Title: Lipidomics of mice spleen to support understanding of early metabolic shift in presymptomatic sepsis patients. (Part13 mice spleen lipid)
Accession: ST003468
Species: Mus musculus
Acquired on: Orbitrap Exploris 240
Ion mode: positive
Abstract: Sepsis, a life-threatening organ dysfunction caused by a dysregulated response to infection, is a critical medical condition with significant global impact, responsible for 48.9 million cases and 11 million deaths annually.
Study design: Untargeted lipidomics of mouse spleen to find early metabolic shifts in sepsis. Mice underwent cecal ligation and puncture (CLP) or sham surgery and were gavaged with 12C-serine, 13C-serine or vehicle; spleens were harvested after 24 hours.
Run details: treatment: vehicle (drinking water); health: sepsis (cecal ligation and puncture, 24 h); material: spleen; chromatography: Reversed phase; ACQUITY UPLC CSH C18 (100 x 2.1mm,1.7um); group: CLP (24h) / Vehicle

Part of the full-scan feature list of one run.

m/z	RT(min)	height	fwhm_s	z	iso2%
1164.138	8.24	1.3e6	8	1	-
807.571	8.24	8.4e5	10	-	-
822.540	8.25	4.3e5	8	1	-
804.532	8.25	3.0e5	7	1	-
1192.167	8.26	3.3e5	9	1	-
742.196	8.27	2.2e6	8	-	-
806.567	8.27	1.9e6	9	-	-
788.557	8.27	1.3e6	8	1	-
1220.199	8.27	8.2e5	8	1	-
986.219	8.27	4.6e5	14	1	-
1160.232	8.27	3.7e5	8	-	-
741.195	8.29	2.9e6	8	-	-
743.195	8.29	1.7e6	7	1	-
818.279	8.29	1.3e6	9	1	57
1104.171	8.29	1.1e6	9	1	98
1161.233	8.29	5.1e5	8	1	-
371.240	8.29	4.6e5	14	-	-
854.461	8.29	4.1e5	9	1	-
304.300	8.29	3.2e5	58	-	-
782.188	8.29	3.0e5	8	-	-
783.187	8.29	2.9e5	10	-	-
821.617	8.30	8.2e5	11	1	-
786.477	8.30	7.9e5	9	1	-
797.162	8.30	4.1e5	10	1	75
832.478	8.30	2.8e5	7	1	-
770.510	8.31	2.3e6	9	1	12
833.296	8.31	4.1e5	6	-	-
1496.049	8.31	4.0e5	5	1	35
910.632	8.31	2.8e5	7	1	-
1043.280	8.31	2.7e5	14	1	59
804.264	8.32	2.8e6	8	1	57
832.295	8.32	4.8e5	6	-	-
781.188	8.32	4.3e5	9	-	-
745.193	8.32	3.6e5	9	1	-
910.219	8.33	1.8e6	8	1	87
834.294	8.34	2.7e5	7	1	-
967.286	8.35	5.7e5	7	-	-
792.494	8.35	4.8e5	9	-	-
546.486	8.35	3.9e5	6	-	-
700.235	8.36	3.7e6	8	1	47
968.259	8.36	7.0e5	9	1	91
966.288	8.36	5.4e5	6	-	-
860.616	8.37	7.3e5	12	1	24
941.229	8.37	6.2e5	8	1	41
940.229	8.37	5.8e5	9	-	-
524.504	8.37	4.9e5	8	-	-
506.493	8.37	3.9e5	8	1	-
728.266	8.37	2.8e5	7	1	52
971.258	8.40	3.2e5	9	-	-
837.199	8.42	5.0e5	13	1	44
864.230	8.44	3.4e5	11	1	67
778.538	8.45	7.1e5	9	1	-
966.309	8.45	3.6e5	13	-	-
836.198	8.46	6.6e5	9	-	-
814.560	8.47	2.1e6	10	1	16
792.553	8.47	1.1e6	9	1	15
838.560	8.47	6.7e5	10	1	16
638.270	8.48	3.1e6	7	1	36
719.578	8.48	1.7e6	26	-	-
764.521	8.50	3.3e5	11	-	-
720.584	8.51	4.0e5	23	1	-
796.528	8.54	4.5e5	13	1	-
852.251	8.55	5.6e5	10	1	31
1044.204	8.55	3.8e5	9	1	76
844.622	8.57	3.2e5	10	1	-
596.169	8.58	3.5e6	8	1	40
822.600	8.60	6.4e5	14	1	19
734.527	8.60	2.7e5	8	1	-
724.528	8.63	5.2e5	9	1	-
779.614	8.63	3.4e5	9	1	-
742.575	8.66	1.4e6	10	1	-
982.185	8.68	1.8e6	10	1	90
790.573	8.68	8.6e5	10	1	-
975.082	8.68	4.7e5	8	1	91
1010.216	8.69	2.0e6	8	1	90
996.201	8.69	1.1e6	9	1	89
1074.287	8.70	4.9e5	9	-	-
750.544	8.71	2.4e6	9	1	16
910.218	8.71	1.1e6	11	1	79
875.182	8.71	7.5e5	8	1	79
1075.288	8.71	5.6e5	9	1	66
978.081	8.71	2.8e5	8	1	29
700.235	8.72	2.9e6	15	1	43
852.230	8.72	9.1e5	12	1	67
909.295	8.72	2.7e5	11	1	42
728.266	8.74	2.8e5	15	-	-
938.248	8.75	3.7e5	11	1	-
908.294	8.76	3.4e5	12	-	-
880.262	8.77	5.4e5	11	-	-
881.263	8.78	5.2e5	10	1	37
711.566	8.82	5.2e5	10	1	16
761.201	8.82	4.6e5	9	-	-
762.201	8.83	3.7e5	9	1	27
878.560	8.83	2.6e5	10	1	-
768.553	8.85	6.4e5	9	-	-
766.538	8.86	1.1e6	13	1	-
760.200	8.86	5.8e5	10	-	-
932.623	8.86	5.0e5	9	1	18
1148.305	8.86	3.1e5	9	-	-
742.538	8.90	1.6e6	11	1	-
